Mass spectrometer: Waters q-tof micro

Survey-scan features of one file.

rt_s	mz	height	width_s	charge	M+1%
345	852.677	4.3e3	3	-	-
345	900.708	2.9e3	4	1	68
345	788.633	4.2e3	2	-	-
345	670.547	2.3e3	6	-	-
345	720.552	2.1e3	6	-	-
345	798.612	2.1e3	2	-	-
345	890.646	2.1e3	1	-	-
345	365.304	1.5e3	1	-	-
346	754.567	2.2e3	5	1	44
346	654.572	1.6e3	1	-	-
346	900.718	3.1e3	2	1	62
346	853.680	2.2e3	5	-	-
346	822.657	1.5e3	2	-	-
346	706.572	9.2e3	3	-	-
346	854.605	8.1e3	4	1	50
346	906.620	7.2e3	4	1	51
346	849.660	3.2e3	1	-	-
346	762.633	7.6e3	4	1	41
346	824.633	6.2e3	2	1	52
346	850.662	5.3e3	2	1	73
346	932.633	3.8e3	4	-	-
346	784.622	2.3e3	1	1	38
346	728.558	1.4e3	2	-	-
346	866.657	1.0e4	3	1	41
346	664.589	4.3e3	6	-	-
346	825.667	1.5e3	2	-	-
347	707.577	4.1e3	3	-	-
347	789.644	1.5e3	2	-	-
347	871.713	1.5e3	3	-	-
347	851.644	9.3e3	3	-	-
347	664.584	4.2e3	4	-	-
347	746.585	1.7e3	1	-	-
347	787.601	1.6e3	4	-	-
347	184.073	2.2e3	3	-	-
347	880.611	7.6e3	4	1	54
347	890.662	6.3e3	5	1	54
347	903.654	6.2e3	2	1	60
347	947.719	2.0e3	3	-	-
348	754.575	2.1e3	1	-	-
348	828.588	6.2e3	3	1	55
